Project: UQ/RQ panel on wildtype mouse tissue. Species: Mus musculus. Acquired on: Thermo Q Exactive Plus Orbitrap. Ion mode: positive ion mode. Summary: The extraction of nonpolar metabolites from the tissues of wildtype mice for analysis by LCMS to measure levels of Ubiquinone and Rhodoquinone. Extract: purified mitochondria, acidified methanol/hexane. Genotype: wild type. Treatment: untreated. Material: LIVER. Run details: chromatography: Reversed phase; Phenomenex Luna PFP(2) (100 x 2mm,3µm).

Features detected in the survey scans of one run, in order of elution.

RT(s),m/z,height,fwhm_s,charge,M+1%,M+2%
584,905.900,3.2e4,1,-,-,-
584,996.382,2.9e4,2,-,-,-
584,809.941,2.8e4,3,-,-,-
584,808.583,2.6e4,2,-,-,-
584,934.919,2.4e4,1,-,-,-
584,995.360,2.4e4,1,-,-,-
584,624.133,2.4e4,2,-,-,-
584,611.632,2.0e4,2,-,-,-
584,622.123,1.9e4,2,-,-,-
584,894.900,4.4e4,1,-,-,-
584,807.921,3.7e4,2,-,-,-
584,801.463,3.7e4,3,-,-,-
584,985.354,3.5e4,1,-,-,-
584,946.367,3.4e4,3,-,-,-
584,984.350,3.3e4,1,-,-,-
584,989.362,3.2e4,1,1,84,-
584,931.913,3.1e4,1,-,-,-
584,943.893,3.0e4,1,-,-,-
584,920.926,2.7e4,1,-,-,-
584,927.920,2.5e4,1,2,151,-
584,777.014,2.5e4,1,-,-,-
584,971.883,2.4e4,1,-,-,-
584,913.922,2.4e4,1,-,-,-
584,604.132,2.3e4,2,2,93,-
584,810.964,2.2e4,1,-,-,-
584,622.132,2.1e4,1,-,-,-
584,728.551,1.9e4,5,-,-,-
584,605.632,1.8e4,1,-,-,-
584,607.642,1.6e4,2,-,-,-
585,978.361,5.3e4,3,-,-,-
585,909.406,5.1e4,2,1,77,-
585,925.389,4.8e4,2,1,88,-
585,929.402,4.4e4,1,-,-,-
585,955.348,4.2e4,3,-,-,-
585,907.432,4.2e4,3,-,-,-
585,911.425,4.0e4,2,-,-,-
585,685.394,4.0e4,2,-,-,-
585,893.442,3.9e4,2,-,-,-
585,932.402,3.4e4,1,-,-,-
585,961.880,2.7e4,2,1,85,-
585,957.890,2.6e4,2,-,-,-
585,848.955,2.6e4,1,-,-,-
585,994.372,2.4e4,3,-,-,-
585,639.128,2.1e4,1,-,-,-
585,613.140,2.1e4,1,-,-,-
585,609.639,2.1e4,2,-,-,-
585,606.126,2.1e4,3,-,-,-
585,618.622,2.1e4,2,-,-,-
585,632.637,2.0e4,3,-,-,-
585,623.134,1.9e4,2,-,-,-
585,630.628,1.7e4,2,-,-,-
585,924.403,4.7e4,1,-,-,-
585,956.353,4.6e4,5,-,-,-
585,835.949,4.3e4,3,-,-,-
585,937.425,4.3e4,2,-,-,-
585,908.400,4.1e4,1,-,-,-
585,909.922,3.9e4,2,2,103,-
585,900.921,3.8e4,2,1,66,-
585,858.943,3.3e4,2,-,-,-
585,767.975,3.2e4,4,1,70,-
585,872.934,2.8e4,2,2,127,-
585,734.555,2.7e4,1,-,-,-
585,608.633,2.2e4,3,-,-,-
585,910.934,2.1e4,2,-,-,-
585,678.117,1.8e4,2,-,-,-
585,837.425,5.1e4,1,-,-,-
585,954.323,5.1e4,2,-,-,-
585,758.567,4.7e4,9,-,-,-
585,871.911,4.4e4,1,-,-,-
585,930.394,4.2e4,2,-,-,-
585,861.934,4.0e4,1,-,-,-
585,906.918,3.5e4,2,-,-,-
585,872.944,3.1e4,1,2,115,-
585,754.552,2.7e4,2,-,-,-
585,863.950,2.7e4,3,-,-,-
585,618.133,2.2e4,1,-,-,-
585,627.137,1.7e4,1,-,-,-
585,966.377,5.1e4,2,-,-,-
585,975.356,4.5e4,2,-,-,-
585,910.440,4.5e4,2,-,-,-
585,910.920,4.1e4,1,-,-,-
585,798.461,4.1e4,2,2,61,-
585,956.337,3.9e4,2,-,-,-
585,894.405,3.6e4,1,-,-,-
585,800.471,3.5e4,1,-,-,-
585,889.900,3.2e4,1,2,167,-
585,831.952,3.1e4,2,-,-,-
585,779.479,2.8e4,1,-,-,-
585,781.991,2.7e4,2,-,-,-
585,926.755,2.2e4,2,-,-,-
585,842.944,5.2e4,3,1,82,43
585,923.404,4.5e4,3,-,-,-
585,878.944,4.4e4,2,-,-,-
585,902.757,4.2e4,6,-,-,-
585,865.947,3.9e4,2,-,-,-
585,772.556,3.6e4,2,-,-,-
585,825.926,3.6e4,1,-,-,-
585,813.979,3.3e4,4,-,-,-
585,885.924,3.2e4,2,-,-,-
585,815.533,3.1e4,1,-,-,-
